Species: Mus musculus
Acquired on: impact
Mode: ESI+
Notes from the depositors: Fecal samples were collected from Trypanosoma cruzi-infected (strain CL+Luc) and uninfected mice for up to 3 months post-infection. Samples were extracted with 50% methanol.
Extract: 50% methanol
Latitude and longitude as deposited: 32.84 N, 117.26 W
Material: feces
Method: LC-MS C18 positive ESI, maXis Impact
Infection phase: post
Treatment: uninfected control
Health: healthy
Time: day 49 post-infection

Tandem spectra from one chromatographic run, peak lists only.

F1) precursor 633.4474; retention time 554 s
87.0475 = 25% / 89.0631 = 36% / 99.0833 = 25% / 115.0788 = 23% / 117.0938 = 100% / 133.0883 = 43% / 157.1257 = 38% / 175.1364 = 60% / 177.1135 = 32% / 233.1749 = 34% / 313.1996 = 23% / 331.2116 = 24% / 349.1841 = 23% / 371.2402 = 21% / 389.2513 = 52% / 405.2493 = 21% / 407.2289 = 18% / 421.2435 = 19% / 433.2818 = 21% / 447.2929 = 61% / 449.2736 = 21% / 491.3195 = 25% / 505.3358 = 51% / 523.3122 = 20% / 563.3762 = 44% / 621.4154 = 28% / 630.0791 = 25% / 630.4118 = 25% / 631.9056 = 22%

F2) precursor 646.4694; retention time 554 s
87.0490 = 26% / 89.0634 = 35% / 115.0796 = 33% / 117.0949 = 100% / 133.0895 = 48% / 157.1242 = 39% / 175.1357 = 76% / 177.1138 = 27% / 233.1766 = 34% / 313.1995 = 34% / 331.2108 = 27% / 371.2397 = 26% / 389.2512 = 99% / 393.2113 = 62% / 411.2488 = 43% / 440.2700 = 31% / 447.2917 = 85% / 448.2972 = 25% / 451.2493 = 38% / 469.2910 = 22% / 498.3099 = 28% / 505.3349 = 78% / 509.2917 = 26% / 527.3298 = 24% / 556.3506 = 35% / 563.3760 = 62% / 567.3334 = 32% / 621.4200 = 61% / 625.3703 = 39% / 643.4135 = 30% / 644.0852 = 63% / 644.4208 = 68% / 644.7549 = 67%

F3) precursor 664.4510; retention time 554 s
87.0481 = 39% / 89.0644 = 32% / 99.0844 = 34% / 115.0787 = 23% / 117.0945 = 97% / 133.0896 = 41% / 144.0802 = 36% / 157.1055 = 22% / 175.1341 = 55% / 188.1059 = 30% / 233.1762 = 44% / 313.2012 = 28% / 331.2109 = 40% / 371.2410 = 30% / 375.2202 = 24% / 389.2542 = 83% / 404.2357 = 34% / 433.2682 = 33% / 437.2337 = 29% / 447.2946 = 100% / 448.2928 = 23% / 491.3026 = 47% / 495.2796 = 29% / 505.3336 = 88% / 506.3437 = 34% / 520.3216 = 33% / 549.3528 = 29% / 553.3218 = 31% / 563.3765 = 64% / 564.3864 = 24% / 578.3708 = 28% / 607.3939 = 31% / 611.3611 = 38% / 621.4186 = 50%

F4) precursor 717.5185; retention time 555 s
87.0481 = 25% / 89.0636 = 17% / 99.0848 = 33% / 108.0889 = 27% / 115.0788 = 43% / 117.0941 = 100% / 118.0987 = 14% / 133.0903 = 34% / 137.1087 = 17% / 144.0799 = 16% / 157.1250 = 30% / 166.0928 = 12% / 175.1351 = 94% / 177.1151 = 18% / 233.1764 = 47% / 255.1577 = 15% / 313.1978 = 18% / 331.2069 = 12% / 371.2375 = 15% / 389.2515 = 34% / 447.2925 = 55% / 448.2986 = 20% / 503.3190 = 12% / 505.3361 = 48% / 506.3359 = 14% / 563.3757 = 43% / 603.4044 = 12% / 621.4182 = 35% / 664.4471 = 16% / 677.4415 = 13% / 679.4541 = 30% / 698.4694 = 13% / 713.4724 = 14% / 713.8046 = 75% / 714.1393 = 51% / 714.4754 = 33%

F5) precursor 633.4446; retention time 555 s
87.0479 = 22% / 89.0645 = 34% / 99.0840 = 33% / 115.0789 = 30% / 117.0940 = 100% / 133.0888 = 42% / 157.1085 = 18% / 157.1245 = 23% / 166.0941 = 18% / 175.1356 = 49% / 177.1150 = 25% / 233.1763 = 24% / 313.2002 = 22% / 331.2096 = 32% / 349.1840 = 28% / 360.2130 = 17% / 389.2507 = 54% / 407.2250 = 35% / 418.2571 = 18% / 433.2780 = 16% / 447.2895 = 68% / 448.2904 = 17% / 465.2666 = 21% / 476.2957 = 17% / 505.3301 = 63% / 506.3353 = 21% / 523.3075 = 18% / 534.3427 = 16% / 563.3746 = 57% / 564.3814 = 17% / 581.3482 = 28% / 621.4188 = 41% / 622.4174 = 16% / 630.0748 = 21% / 630.4164 = 22% / 631.9062 = 22%

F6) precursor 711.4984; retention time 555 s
87.0484 = 35% / 89.0638 = 49% / 99.0842 = 67% / 108.0889 = 26% / 115.0793 = 51% / 117.0941 = 100% / 133.0889 = 71% / 144.0811 = 20% / 157.1252 = 42% / 166.0919 = 22% / 175.1353 = 79% / 177.1149 = 54% / 233.1767 = 46% / 391.2300 = 25% / 393.2105 = 23% / 405.2439 = 20% / 447.2823 = 25% / 449.2731 = 19% / 493.2937 = 21% / 535.3439 = 19% / 551.3488 = 22% / 579.3677 = 20% / 593.3804 = 20% / 595.3659 = 19% / 609.3867 = 21% / 623.4000 = 27% / 639.3897 = 19% / 653.4120 = 23% / 681.4376 = 22% / 695.4520 = 24% / 697.4352 = 19% / 707.7906 = 31% / 708.1248 = 54% / 708.4642 = 62% / 708.7955 = 23% / 709.4702 = 24%

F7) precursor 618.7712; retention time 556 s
87.0457 = 29% / 89.0635 = 18% / 99.0837 = 32% / 115.0791 = 28% / 117.0947 = 100% / 133.0894 = 58% / 144.0798 = 29% / 157.1256 = 21% / 175.1346 = 68% / 177.1159 = 29% / 233.1745 = 27% / 313.1982 = 21% / 388.2409 = 17% / 389.2522 = 52% / 419.2615 = 26% / 433.2755 = 21% / 447.2933 = 68% / 448.2934 = 17% / 449.2719 = 19% / 454.2873 = 24% / 479.2793 = 19% / 493.2926 = 18% / 505.3350 = 55% / 549.3591 = 18% / 563.3785 = 52% / 595.3682 = 21% / 615.3994 = 26% / 615.7369 = 17% / 616.0737 = 23%

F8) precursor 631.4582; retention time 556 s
89.0628 = 22% / 99.0828 = 32% / 115.0791 = 29% / 117.0935 = 100% / 133.0884 = 58% / 144.0795 = 22% / 157.1246 = 42% / 175.1347 = 96% / 177.1149 = 34% / 233.1745 = 46% / 313.2008 = 38% / 331.2111 = 42% / 349.1827 = 51% / 360.2149 = 23% / 371.2424 = 27% / 389.2495 = 94% / 390.2575 = 20% / 407.2255 = 41% / 418.2540 = 30% / 429.2847 = 22% / 447.2907 = 90% / 448.2919 = 32% / 465.2653 = 33% / 476.2965 = 38% / 505.3309 = 98% / 506.3358 = 30% / 523.3115 = 37% / 563.3718 = 78% / 564.3804 = 33% / 581.3481 = 55% / 621.4145 = 67% / 622.4100 = 21% / 629.4072 = 98% / 629.7435 = 94%

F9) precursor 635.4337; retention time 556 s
87.0482 = 20% / 99.0845 = 24% / 115.0788 = 23% / 117.0942 = 73% / 133.0887 = 33% / 157.1070 = 21% / 157.1254 = 19% / 175.1357 = 47% / 177.1146 = 26% / 186.1261 = 18% / 233.1764 = 31% / 313.1997 = 36% / 331.2020 = 34% / 349.1844 = 49% / 371.2412 = 28% / 389.2518 = 86% / 390.2518 = 22% / 407.2240 = 25% / 418.2556 = 29% / 447.2896 = 100% / 448.2918 = 19% / 465.2654 = 20% / 476.2957 = 39% / 505.3334 = 67% / 506.3305 = 23% / 523.3099 = 22% / 534.3394 = 20% / 563.3712 = 58% / 564.3828 = 29% / 581.3542 = 30% / 621.4167 = 50% / 622.4207 = 17% / 632.4072 = 19%

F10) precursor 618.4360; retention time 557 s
81.0369 = 21% / 87.0482 = 30% / 89.0636 = 26% / 99.0828 = 31% / 115.0791 = 33% / 117.0943 = 100% / 133.0880 = 55% / 144.0798 = 21% / 157.1244 = 27% / 175.1353 = 61% / 177.1161 = 28% / 215.1482 = 17% / 233.1779 = 34% / 305.1553 = 24% / 313.1989 = 28% / 331.2073 = 27% / 363.2007 = 32% / 371.2415 = 27% / 389.2512 = 78% / 390.2562 = 20% / 396.2431 = 20% / 421.2396 = 35% / 425.2607 = 27% / 447.2924 = 89% / 454.2882 = 25% / 479.2829 = 20% / 505.3362 = 58% / 537.3240 = 25% / 563.3766 = 52% / 595.3658 = 37% / 615.3995 = 20%

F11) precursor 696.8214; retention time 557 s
87.0480 = 41% / 89.0642 = 36% / 99.0838 = 34% / 115.0789 = 35% / 117.0945 = 100% / 133.0883 = 75% / 144.0790 = 18% / 157.1261 = 38% / 166.0944 = 18% / 175.1359 = 59% / 177.1142 = 33% / 233.1759 = 31% / 333.1902 = 21% / 347.2044 = 19% / 349.1842 = 21% / 377.2179 = 22% / 391.2318 = 21% / 393.2081 = 18% / 419.2619 = 18% / 447.2897 = 18% / 463.2893 = 25% / 505.3349 = 18% / 507.3093 = 21% / 593.3875 = 24% / 609.3795 = 20% / 637.4113 = 19% / 639.3942 = 19% / 651.4261 = 20% / 653.4103 = 21% / 667.4252 = 24% / 681.4420 = 19% / 693.4546 = 43% / 693.7891 = 43% / 694.1273 = 21% / 694.4464 = 18%

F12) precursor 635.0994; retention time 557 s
87.0479 = 14% / 89.0634 = 21% / 99.0841 = 21% / 115.0792 = 25% / 117.0940 = 68% / 133.0885 = 28% / 157.1243 = 17% / 175.1350 = 33% / 177.1157 = 19% / 186.1266 = 15% / 233.1758 = 22% / 313.2010 = 29% / 331.2072 = 28% / 349.1822 = 27% / 371.2410 = 20% / 389.2499 = 59% / 390.2513 = 16% / 407.2254 = 27% / 418.2545 = 21% / 418.7527 = 14% / 447.2926 = 100% / 448.2924 = 15% / 465.2655 = 16% / 476.2979 = 15% / 476.7991 = 15% / 505.3282 = 67% / 523.3081 = 26% / 534.3391 = 18% / 563.3759 = 46% / 564.3749 = 20% / 581.3475 = 22% / 621.4154 = 45%

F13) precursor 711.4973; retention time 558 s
87.0482 = 20% / 89.0642 = 34% / 99.0843 = 54% / 108.0898 = 20% / 115.0783 = 38% / 117.0939 = 100% / 133.0876 = 57% / 144.0813 = 18% / 157.1240 = 33% / 166.0939 = 33% / 175.1354 = 64% / 177.1152 = 49% / 188.1043 = 16% / 233.1757 = 29% / 361.2203 = 20% / 371.2406 = 20% / 389.2505 = 29% / 393.2133 = 17% / 405.2444 = 17% / 433.2738 = 21% / 447.2938 = 26% / 477.2948 = 18% / 491.3144 = 20% / 505.3343 = 35% / 535.3357 = 20% / 549.3563 = 21% / 563.3700 = 22% / 607.4019 = 18% / 651.4252 = 22% / 655.3816 = 16% / 695.4567 = 22% / 707.7878 = 49% / 708.1262 = 56% / 708.4647 = 42% / 708.7938 = 29% / 709.4736 = 22%

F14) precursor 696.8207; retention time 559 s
87.0485 = 32% / 89.0636 = 36% / 99.0838 = 44% / 115.0789 = 42% / 117.0944 = 100% / 133.0881 = 56% / 144.0793 = 18% / 157.1254 = 38% / 175.1344 = 85% / 177.1148 = 45% / 233.1761 = 30% / 375.2332 = 19% / 389.2502 = 35% / 393.2110 = 27% / 433.2774 = 25% / 447.2887 = 43% / 463.2860 = 21% / 491.3208 = 20% / 505.3304 = 28% / 521.3302 = 19% / 539.3006 = 18% / 549.3601 = 29% / 551.3405 = 19% / 563.3799 = 19% / 593.3856 = 20% / 621.4150 = 21% / 623.4037 = 18% / 637.4114 = 19% / 653.4000 = 18% / 683.4194 = 20% / 693.4528 = 38% / 693.7875 = 31%

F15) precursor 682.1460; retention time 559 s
87.0485 = 39% / 89.0635 = 45% / 99.0846 = 66% / 115.0789 = 37% / 117.0945 = 100% / 133.0897 = 88% / 157.1249 = 52% / 175.1352 = 84% / 177.1134 = 45% / 233.1765 = 32% / 349.1797 = 28% / 377.2131 = 24% / 389.2457 = 25% / 391.2278 = 30% / 419.2614 = 29% / 447.2887 = 33% / 449.2768 = 26% / 477.3048 = 26% / 505.3332 = 36% / 507.3130 = 29% / 521.3276 = 24% / 537.3288 = 24% / 551.3411 = 27% / 563.3705 = 27% / 579.3708 = 28% / 593.3879 = 29% / 637.4142 = 32% / 651.4308 = 32% / 653.4072 = 24% / 667.4252 = 24% / 678.7736 = 41% / 679.1121 = 56% / 679.4476 = 52%

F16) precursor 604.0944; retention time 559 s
89.0633 = 26% / 115.0775 = 21% / 117.0938 = 85% / 133.0888 = 37% / 151.0889 = 27% / 157.1062 = 18% / 157.1229 = 26% / 175.1350 = 54% / 177.1170 = 18% / 186.1263 = 23% / 233.1764 = 38% / 313.1994 = 35% / 319.1754 = 33% / 331.2102 = 37% / 371.2413 = 35% / 374.2279 = 23% / 377.2149 = 41% / 389.2529 = 100% / 390.2527 = 22% / 403.2495 = 38% / 435.2581 = 25% / 447.2911 = 94% / 448.2948 = 21% / 461.2924 = 31% / 490.3112 = 19% / 491.3199 = 18% / 493.2967 = 33% / 505.3306 = 75% / 506.3350 = 22% / 519.3315 = 19% / 551.3392 = 30% / 552.3416 = 18% / 563.3748 = 59%

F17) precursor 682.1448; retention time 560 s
87.0480 = 28% / 89.0637 = 31% / 99.0838 = 39% / 115.0790 = 35% / 117.0943 = 100% / 133.0889 = 69% / 157.1253 = 37% / 175.1347 = 63% / 177.1155 = 49% / 233.1762 = 29% / 389.2505 = 28% / 391.2327 = 24% / 393.2132 = 16% / 405.2437 = 30% / 419.2617 = 19% / 435.2614 = 16% / 447.2912 = 32% / 449.2715 = 18% / 463.2886 = 19% / 477.3001 = 20% / 493.2990 = 16% / 505.3326 = 24% / 535.3449 = 23% / 563.3774 = 23% / 579.3722 = 18% / 593.3840 = 23% / 595.3629 = 19% / 609.3840 = 22% / 621.4109 = 17% / 623.3976 = 17% / 637.4062 = 20% / 651.4296 = 20% / 667.4192 = 20% / 678.7747 = 21% / 679.1127 = 30% / 679.4495 = 33%

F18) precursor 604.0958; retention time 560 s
89.0639 = 31% / 99.0849 = 27% / 115.0785 = 47% / 117.0946 = 87% / 133.0885 = 54% / 157.1085 = 25% / 157.1246 = 32% / 175.1354 = 79% / 177.1144 = 26% / 186.1268 = 24% / 233.1768 = 44% / 261.1312 = 22% / 313.2010 = 39% / 319.1734 = 40% / 331.2104 = 41% / 371.2419 = 33% / 374.2284 = 27% / 377.2164 = 48% / 389.2516 = 93% / 403.2457 = 40% / 432.2697 = 43% / 432.7712 = 22% / 435.2535 = 30% / 447.2928 = 100% / 448.2956 = 30% / 461.2914 = 31% / 490.8120 = 22% / 493.2995 = 26% / 505.3353 = 94% / 506.3395 = 27% / 551.3355 = 38% / 563.3732 = 72% / 564.3870 = 25% / 600.7259 = 24%

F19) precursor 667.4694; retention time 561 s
87.0489 = 50% / 89.0629 = 46% / 99.0845 = 48% / 115.0783 = 44% / 117.0942 = 100% / 133.0886 = 67% / 157.1246 = 41% / 175.1353 = 62% / 177.1155 = 36% / 233.1758 = 47% / 331.2069 = 25% / 363.2022 = 22% / 391.2313 = 28% / 405.2449 = 24% / 419.2660 = 30% / 421.2439 = 22% / 447.2934 = 27% / 449.2704 = 32% / 463.2825 = 27% / 477.3040 = 25% / 505.3290 = 27% / 507.3181 = 24% / 535.3433 = 26% / 593.3842 = 26% / 595.3640 = 22% / 637.4168 = 30% / 651.4298 = 25% / 664.0987 = 43% / 664.4382 = 51% / 664.7731 = 29% / 665.4263 = 24%

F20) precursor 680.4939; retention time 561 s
87.0479 = 49% / 89.0630 = 40% / 99.0845 = 50% / 115.0795 = 48% / 117.0946 = 100% / 133.0888 = 87% / 144.0814 = 34% / 157.1261 = 58% / 175.1353 = 83% / 177.1141 = 33% / 233.1767 = 51% / 313.1977 = 29% / 375.2306 = 26% / 389.2478 = 46% / 425.2646 = 29% / 433.2678 = 40% / 437.2367 = 29% / 447.2924 = 67% / 462.2815 = 29% / 463.2868 = 33% / 477.3018 = 37% / 491.3121 = 42% / 505.3341 = 57% / 549.3473 = 28% / 563.3708 = 44% / 565.3571 = 28% / 607.4008 = 31% / 621.4161 = 44% / 625.3760 = 28% / 637.4081 = 25% / 667.4258 = 25% / 669.4085 = 38% / 677.4071 = 32% / 678.1093 = 39% / 678.4454 = 64% / 678.7763 = 53%

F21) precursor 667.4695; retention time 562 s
87.0485 = 50% / 89.0643 = 40% / 99.0845 = 44% / 115.0786 = 40% / 117.0946 = 100% / 133.0891 = 72% / 157.1255 = 35% / 175.1349 = 56% / 177.1145 = 35% / 233.1762 = 43% / 363.2010 = 25% / 389.2485 = 22% / 419.2624 = 31% / 433.2739 = 24% / 447.2917 = 37% / 463.2875 = 21% / 477.3032 = 26% / 505.3310 = 35% / 535.3484 = 26% / 549.3618 = 23% / 563.3672 = 24% / 579.3755 = 28% / 593.3825 = 29% / 621.4200 = 22% / 623.3979 = 23% / 637.4091 = 23% / 651.4260 = 27% / 664.4362 = 42% / 664.7715 = 21% / 665.4396 = 27%

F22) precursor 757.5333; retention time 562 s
87.0475 = 14% / 99.0843 = 35% / 115.0791 = 26% / 117.0942 = 95% / 133.0893 = 24% / 157.1064 = 36% / 157.1242 = 40% / 175.1355 = 78% / 177.1169 = 14% / 186.1265 = 46% / 215.1492 = 15% / 233.1765 = 43% / 244.1681 = 16% / 291.2190 = 11% / 313.1998 = 22% / 331.2113 = 31% / 371.2404 = 18% / 389.2510 = 87% / 390.2558 = 18% / 429.2816 = 13% / 447.2935 = 100% / 448.2982 = 24% / 487.3228 = 11% / 503.3175 = 13% / 505.3338 = 89% / 506.3383 = 23% / 561.3634 = 12% / 563.3776 = 79% / 564.3810 = 26% / 619.4001 = 10% / 621.4167 = 68% / 622.4225 = 25% / 679.4609 = 55% / 680.4626 = 22% / 737.5021 = 48% / 738.5045 = 16%

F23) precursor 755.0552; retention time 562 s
87.0483 = 16% / 99.0846 = 28% / 108.0896 = 21% / 115.0783 = 28% / 117.0946 = 100% / 133.0887 = 17% / 137.1101 = 11% / 157.1244 = 39% / 175.1353 = 87% / 176.1387 = 11% / 177.1185 = 18% / 186.1265 = 40% / 215.1485 = 11% / 215.1626 = 10% / 233.1772 = 49% / 291.2165 = 15% / 313.2003 = 20% / 331.2118 = 26% / 371.2397 = 14% / 389.2516 = 61% / 390.2515 = 10% / 445.2766 = 10% / 447.2928 = 69% / 448.2958 = 21% / 505.3347 = 73% / 506.3372 = 15% / 563.3748 = 59% / 564.3780 = 17% / 621.4171 = 54% / 622.4229 = 15% / 679.4576 = 42% / 680.4640 = 16% / 698.4623 = 13% / 737.5036 = 33% / 738.5059 = 13% / 751.8174 = 11%

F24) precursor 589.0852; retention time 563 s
89.0644 = 31% / 115.0784 = 32% / 117.0944 = 93% / 157.1055 = 23% / 175.1342 = 38% / 186.1272 = 23% / 233.1794 = 29% / 313.1983 = 45% / 331.2074 = 41% / 333.1876 = 43% / 352.2206 = 24% / 371.2423 = 32% / 381.2426 = 25% / 389.2508 = 89% / 391.2300 = 39% / 410.2606 = 55% / 410.7626 = 41% / 439.2762 = 29% / 447.2913 = 100% / 448.2990 = 29% / 449.2735 = 52% / 468.2993 = 29% / 468.7962 = 26% / 505.3348 = 82% / 506.3372 = 41% / 507.3174 = 37% / 563.3780 = 78% / 564.3761 = 28% / 565.3541 = 32% / 585.7171 = 30% / 586.0532 = 40% / 587.5537 = 25%

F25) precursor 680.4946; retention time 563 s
87.0482 = 15% / 99.0847 = 19% / 115.0787 = 20% / 117.0941 = 65% / 133.0903 = 33% / 144.0798 = 14% / 157.1251 = 28% / 175.1358 = 50% / 177.1143 = 17% / 186.1263 = 18% / 233.1786 = 19% / 331.2108 = 15% / 371.2411 = 14% / 389.2505 = 34% / 404.2406 = 16% / 433.2664 = 18% / 437.2340 = 24% / 447.2929 = 52% / 462.2818 = 20% / 491.3020 = 26% / 495.2796 = 15% / 505.3334 = 43% / 520.3241 = 20% / 549.3501 = 21% / 553.3182 = 15% / 563.3763 = 36% / 607.3980 = 15% / 611.3618 = 22% / 621.4160 = 29% / 622.4194 = 14% / 654.4295 = 17% / 669.4037 = 26% / 677.4411 = 14% / 678.1084 = 82% / 678.4429 = 100% / 678.7758 = 74%

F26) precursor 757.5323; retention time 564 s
87.0480 = 14% / 99.0845 = 27% / 115.0783 = 16% / 117.0941 = 88% / 133.0890 = 17% / 157.1063 = 40% / 157.1248 = 38% / 175.1354 = 64% / 177.1172 = 11% / 186.1262 = 47% / 215.1488 = 17% / 233.1776 = 37% / 244.1671 = 18% / 255.1577 = 10% / 291.2198 = 11% / 313.1998 = 22% / 331.2086 = 26% / 371.2400 = 17% / 389.2513 = 82% / 390.2559 = 19% / 429.2840 = 12% / 447.2927 = 100% / 448.2937 = 22% / 503.3182 = 13% / 505.3339 = 89% / 506.3372 = 23% / 561.3621 = 10% / 563.3746 = 72% / 564.3779 = 25% / 619.4036 = 11% / 621.4180 = 71% / 622.4207 = 25% / 679.4582 = 56% / 680.4597 = 23% / 737.4991 = 48% / 738.5082 = 20%

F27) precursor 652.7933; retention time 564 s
87.0492 = 32% / 89.0637 = 29% / 99.0843 = 50% / 115.0792 = 34% / 117.0947 = 100% / 133.0888 = 51% / 157.1250 = 32% / 175.1345 = 85% / 177.1147 = 38% / 233.1758 = 44% / 331.2087 = 23% / 349.1847 = 32% / 375.2347 = 24% / 389.2506 = 47% / 407.2264 = 24% / 419.2589 = 27% / 433.2777 = 25% / 447.2897 = 68% / 505.3320 = 57% / 523.3074 = 25% / 551.3383 = 27% / 563.3774 = 45% / 581.3560 = 27% / 593.3868 = 24% / 621.4169 = 34% / 623.3943 = 24% / 639.3908 = 25% / 649.4308 = 48% / 649.7604 = 42% / 650.0956 = 25%

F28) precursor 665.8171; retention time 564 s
87.0484 = 23% / 99.0844 = 27% / 115.0783 = 28% / 117.0948 = 70% / 133.0896 = 38% / 157.1239 = 26% / 175.1357 = 65% / 177.1156 = 25% / 233.1770 = 30% / 313.2003 = 16% / 331.2089 = 18% / 371.2379 = 21% / 382.2283 = 18% / 389.2520 = 62% / 393.2094 = 38% / 411.2455 = 21% / 440.2667 = 27% / 447.2936 = 77% / 451.2535 = 21% / 469.2899 = 21% / 498.3121 = 29% / 498.8096 = 19% / 505.3346 = 63% / 509.2983 = 17% / 527.3346 = 20% / 563.3768 = 65% / 567.3342 = 25% / 585.3733 = 16% / 621.4175 = 45% / 625.3801 = 30% / 663.4311 = 100% / 663.7666 = 92% / 664.1012 = 77%

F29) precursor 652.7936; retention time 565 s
87.0485 = 21% / 89.0632 = 35% / 99.0840 = 39% / 115.0792 = 29% / 117.0940 = 100% / 133.0886 = 45% / 157.1078 = 18% / 157.1247 = 28% / 175.1354 = 64% / 177.1146 = 19% / 233.1772 = 22% / 313.1983 = 24% / 331.2089 = 23% / 349.1841 = 27% / 389.2475 = 62% / 407.2246 = 24% / 418.2562 = 22% / 433.2784 = 27% / 447.2917 = 63% / 465.2683 = 23% / 476.2945 = 17% / 505.3302 = 58% / 506.3362 = 15% / 507.3169 = 16% / 523.3109 = 18% / 534.3397 = 16% / 549.3589 = 19% / 563.3757 = 64% / 581.3538 = 26% / 621.4191 = 47% / 639.3918 = 26% / 649.4265 = 35% / 649.7609 = 29%

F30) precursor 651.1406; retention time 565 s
89.0638 = 19% / 99.0840 = 31% / 115.0790 = 32% / 117.0943 = 100% / 133.0897 = 39% / 157.1242 = 34% / 175.1347 = 62% / 177.1147 = 32% / 233.1778 = 29% / 313.2002 = 24% / 331.2104 = 24% / 349.1840 = 35% / 371.2386 = 20% / 389.2507 = 79% / 407.2290 = 24% / 418.2584 = 21% / 433.2779 = 22% / 447.2917 = 83% / 465.2702 = 23% / 476.2978 = 30% / 491.3172 = 23% / 505.3319 = 74% / 523.3099 = 21% / 563.3717 = 61% / 581.3522 = 36% / 607.4026 = 20% / 621.4153 = 58% / 639.3928 = 40% / 648.4328 = 36% / 648.6870 = 46% / 648.7536 = 60% / 648.9384 = 26% / 649.0919 = 74% / 649.4250 = 80%

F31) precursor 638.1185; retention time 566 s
87.0479 = 33% / 89.0628 = 32% / 99.0846 = 37% / 115.0793 = 56% / 117.0943 = 100% / 133.0887 = 54% / 157.1263 = 39% / 175.1351 = 70% / 177.1152 = 30% / 233.1773 = 32% / 331.2127 = 25% / 389.2528 = 48% / 391.2334 = 26% / 419.2634 = 37% / 447.2938 = 64% / 449.2776 = 26% / 505.3320 = 53% / 537.3242 = 29% / 563.3764 = 39% / 579.3721 = 31% / 621.4179 = 39% / 634.7562 = 53% / 635.0873 = 51% / 635.4133 = 72% / 635.6614 = 82% / 635.9125 = 71% / 636.1626 = 34%

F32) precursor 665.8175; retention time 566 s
87.0478 = 9% / 89.0642 = 8% / 99.0839 = 11% / 115.0795 = 11% / 117.0947 = 34% / 133.0884 = 14% / 157.1246 = 14% / 175.1355 = 26% / 177.1155 = 13% / 233.1764 = 14% / 313.1989 = 15% / 331.2094 = 13% / 371.2365 = 16% / 380.2462 = 8% / 389.2508 = 33% / 393.2105 = 19% / 429.2835 = 8% / 440.2679 = 16% / 447.2935 = 31% / 448.2971 = 9% / 451.2520 = 9% / 469.2869 = 13% / 498.3125 = 12% / 505.3351 = 30% / 506.3368 = 8% / 509.2914 = 11% / 527.3286 = 8% / 563.3751 = 28% / 564.3806 = 7% / 621.4164 = 27% / 622.4241 = 8% / 625.3754 = 20% / 640.0927 = 7% / 663.4320 = 100% / 663.7670 = 92% / 664.1022 = 62%

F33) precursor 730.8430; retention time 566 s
87.0483 = 31% / 89.0638 = 31% / 99.0843 = 45% / 108.0893 = 19% / 115.0791 = 42% / 117.0941 = 100% / 133.0894 = 65% / 151.0877 = 21% / 157.1260 = 60% / 166.0940 = 20% / 175.1355 = 88% / 177.1151 = 47% / 233.1768 = 52% / 349.1865 = 22% / 377.2176 = 19% / 389.2455 = 21% / 393.2090 = 19% / 419.2639 = 22% / 469.2932 = 22% / 477.3033 = 26% / 505.3342 = 19% / 565.3571 = 19% / 637.4139 = 25% / 651.4284 = 21% / 653.4084 = 22% / 667.4193 = 19% / 683.4210 = 19% / 697.4345 = 25% / 709.4724 = 19% / 725.4695 = 21% / 727.1428 = 50% / 727.4747 = 56% / 727.8115 = 46% / 728.1418 = 24% / 728.4907 = 41% / 729.0019 = 44%

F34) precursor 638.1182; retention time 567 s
87.0483 = 33% / 89.0636 = 36% / 99.0842 = 46% / 115.0784 = 43% / 117.0946 = 100% / 133.0886 = 58% / 157.1059 = 22% / 157.1259 = 41% / 175.1352 = 83% / 177.1163 = 29% / 233.1759 = 44% / 313.1987 = 29% / 331.2105 = 25% / 363.2012 = 28% / 371.2406 = 25% / 389.2504 = 80% / 421.2400 = 28% / 433.2783 = 22% / 447.2935 = 96% / 454.2885 = 31% / 479.2847 = 34% / 491.3179 = 21% / 505.3345 = 73% / 512.3301 = 26% / 537.3251 = 30% / 563.3792 = 45% / 595.3689 = 30% / 607.4020 = 29% / 621.4200 = 38% / 622.4202 = 22% / 635.0880 = 34% / 635.4078 = 51% / 635.6573 = 41% / 635.9199 = 39%

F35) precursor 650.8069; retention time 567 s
87.0484 = 14% / 115.0785 = 14% / 117.0948 = 56% / 133.0898 = 23% / 157.1102 = 11% / 157.1255 = 23% / 175.1357 = 32% / 186.1284 = 11% / 233.1774 = 15% / 313.1986 = 18% / 331.2085 = 19% / 349.1846 = 27% / 371.2412 = 12% / 389.2496 = 46% / 407.2244 = 18% / 409.2660 = 11% / 418.2534 = 12% / 447.2914 = 59% / 448.2950 = 13% / 476.2985 = 16% / 503.3204 = 11% / 505.3322 = 45% / 506.3367 = 11% / 523.3091 = 13% / 563.3745 = 48% / 581.3491 = 18% / 621.4174 = 37% / 622.4213 = 13% / 639.3915 = 27% / 648.4360 = 23% / 648.6899 = 27% / 648.7579 = 93% / 648.9390 = 23% / 649.0924 = 100%

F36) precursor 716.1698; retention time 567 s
87.0483 = 30% / 89.0635 = 37% / 99.0842 = 45% / 115.0789 = 40% / 117.0946 = 100% / 133.0892 = 79% / 144.0810 = 25% / 157.1254 = 48% / 166.0938 = 21% / 175.1356 = 71% / 177.1163 = 53% / 233.1776 = 37% / 391.2318 = 23% / 393.2073 = 21% / 405.2478 = 24% / 419.2634 = 26% / 447.2865 = 28% / 449.2726 = 22% / 477.3035 = 19% / 521.3273 = 19% / 621.4229 = 18% / 623.3992 = 19% / 637.4119 = 21% / 651.4271 = 22% / 653.4067 = 20% / 667.4241 = 23% / 681.4426 = 20% / 695.4548 = 21% / 697.4355 = 24% / 709.4673 = 19% / 711.4520 = 19% / 712.4658 = 29% / 712.8024 = 39% / 713.1370 = 42% / 713.4690 = 33%

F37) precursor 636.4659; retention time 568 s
89.0637 = 23% / 99.0848 = 44% / 115.0788 = 25% / 117.0945 = 100% / 133.0883 = 38% / 157.1248 = 38% / 175.1353 = 63% / 186.1259 = 22% / 233.1769 = 34% / 305.1591 = 23% / 313.1988 = 34% / 331.2085 = 40% / 363.1981 = 33% / 367.2222 = 24% / 389.2515 = 77% / 396.2421 = 26% / 421.2448 = 34% / 425.2650 = 33% / 433.2758 = 25% / 447.2933 = 99% / 448.3004 = 27% / 454.2848 = 32% / 479.2828 = 27% / 505.3341 = 89% / 512.3279 = 23% / 537.3277 = 22% / 541.3481 = 28% / 563.3748 = 52% / 595.3674 = 42% / 621.4189 = 58% / 634.0811 = 59% / 634.4124 = 56% / 634.7534 = 68%

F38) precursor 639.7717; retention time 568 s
87.0483 = 24% / 89.0636 = 22% / 99.0836 = 29% / 115.0788 = 36% / 117.0946 = 100% / 133.0891 = 45% / 157.1068 = 22% / 175.1362 = 60% / 177.1162 = 23% / 233.1763 = 34% / 305.1586 = 28% / 313.2018 = 38% / 331.2111 = 32% / 363.1989 = 41% / 367.2209 = 22% / 371.2416 = 30% / 380.2471 = 25% / 389.2523 = 86% / 396.2430 = 30% / 421.2397 = 32% / 425.2622 = 44% / 447.2942 = 92% / 454.2828 = 34% / 479.2832 = 24% / 483.3045 = 29% / 505.3344 = 70% / 506.3379 = 25% / 512.3273 = 24% / 537.3254 = 29% / 541.3457 = 21% / 563.3773 = 53% / 595.3688 = 40% / 621.4169 = 55% / 637.4296 = 21% / 637.6843 = 38% / 637.9366 = 25%

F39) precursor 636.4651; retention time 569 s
87.0487 = 17% / 89.0637 = 15% / 99.0843 = 19% / 115.0785 = 22% / 117.0943 = 67% / 133.0900 = 23% / 157.1245 = 22% / 175.1353 = 50% / 177.1155 = 20% / 186.1254 = 17% / 233.1763 = 29% / 305.1584 = 20% / 313.2005 = 23% / 331.2104 = 16% / 363.2014 = 21% / 389.2531 = 57% / 421.2399 = 17% / 425.2636 = 22% / 447.2928 = 77% / 448.2980 = 16% / 454.2852 = 25% / 479.2852 = 22% / 483.3038 = 16% / 505.3335 = 64% / 506.3391 = 19% / 512.3254 = 17% / 537.3245 = 20% / 563.3766 = 52% / 595.3690 = 32% / 621.4181 = 45% / 634.0795 = 78% / 634.4156 = 100% / 634.7495 = 49%

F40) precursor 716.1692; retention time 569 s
87.0482 = 22% / 89.0641 = 28% / 99.0845 = 39% / 115.0790 = 30% / 117.0946 = 100% / 133.0887 = 66% / 144.0800 = 22% / 157.1254 = 42% / 166.0952 = 20% / 175.1361 = 75% / 177.1148 = 39% / 188.1067 = 15% / 233.1779 = 30% / 349.1846 = 15% / 389.2501 = 21% / 419.2617 = 16% / 433.2741 = 17% / 447.2910 = 21% / 505.3315 = 20% / 507.3145 = 17% / 551.3448 = 17% / 563.3798 = 16% / 579.3672 = 15% / 593.3906 = 15% / 621.4152 = 23% / 625.3766 = 16% / 637.4125 = 15% / 651.4263 = 17% / 665.4427 = 16% / 667.4230 = 15% / 679.4603 = 17% / 695.4529 = 20% / 712.4608 = 28% / 712.7982 = 34% / 713.1327 = 34% / 713.4694 = 27%
